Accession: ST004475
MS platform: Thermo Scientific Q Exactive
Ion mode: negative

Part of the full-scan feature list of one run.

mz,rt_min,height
121.073,1.05,7.6e4
161.936,1.06,2.2e5
158.941,1.06,9.2e4
100.926,1.06,4.9e4
125.047,1.06,3.3e4
116.969,1.06,3.2e4
142.925,1.07,1.7e5
134.895,1.07,6.8e4
162.934,1.07,5.5e4
204.942,1.08,5.6e4
203.946,1.08,3.1e4
143.916,1.09,2.2e5
117.929,1.11,3.2e5
672.150,1.11,2.7e5
598.130,1.11,2.6e5
626.271,1.11,2.0e5
654.302,1.11,1.7e5
746.168,1.11,1.4e5
114.934,1.11,1.4e5
115.921,1.11,5.5e4
655.421,1.12,2.2e5
865.501,1.12,1.7e5
433.140,1.12,1.2e5
735.119,1.12,1.0e5
484.305,1.13,2.6e5
443.247,1.13,2.4e5
74.990,1.13,1.5e5
581.049,1.13,1.4e5
534.301,1.13,1.3e5
455.319,1.14,1.3e5
484.213,1.14,1.2e5
404.301,1.14,1.2e5
463.095,1.14,1.1e5
351.166,1.14,1.0e5
118.927,1.14,8.4e4
222.922,1.14,8.2e4
483.222,1.15,2.1e5
443.319,1.15,1.5e5
180.034,1.15,1.3e5
400.306,1.15,1.3e5
252.073,1.15,1.1e5
300.030,1.15,7.5e4
607.095,1.16,2.9e5
205.160,1.16,2.7e5
671.108,1.16,2.6e5
418.598,1.16,2.3e5
151.006,1.16,2.2e5
543.081,1.16,2.2e5
431.032,1.16,2.0e5
372.275,1.16,1.9e5
293.179,1.16,1.8e5
685.543,1.16,1.8e5
494.333,1.16,1.8e5
165.108,1.16,1.7e5
507.085,1.16,1.6e5
441.303,1.16,1.6e5
413.291,1.16,1.5e5
426.291,1.16,1.4e5
352.213,1.16,1.1e5
669.163,1.16,1.1e5
100.737,1.16,1.0e5
91.957,1.16,9.4e4
410.222,1.16,9.4e4
507.030,1.17,3.1e5
868.607,1.17,2.7e5
415.288,1.17,2.3e5
653.301,1.17,2.0e5
467.244,1.17,1.9e5
451.306,1.17,1.7e5
479.070,1.17,1.4e5
226.007,1.17,1.3e5
150.013,1.17,1.2e5
523.080,1.17,1.2e5
493.085,1.17,1.2e5
449.043,1.17,1.2e5
299.081,1.17,1.1e5
92.022,1.17,1.1e5
722.599,1.18,2.2e5
242.056,1.18,2.0e5
167.020,1.18,1.8e5
461.312,1.18,1.7e5
639.501,1.18,1.3e5
282.995,1.18,9.5e4
866.591,1.19,2.7e5
869.610,1.19,2.7e5
466.302,1.19,2.7e5
339.327,1.19,2.4e5
357.014,1.19,2.3e5
462.352,1.19,2.3e5
395.244,1.19,2.1e5
738.507,1.19,2.0e5
432.221,1.19,1.9e5
376.271,1.19,1.6e5
762.507,1.19,1.6e5
764.523,1.19,1.6e5
698.572,1.19,1.3e5
433.012,1.20,3.1e5
319.231,1.20,2.1e5
438.243,1.20,1.8e5
236.096,1.20,1.4e5
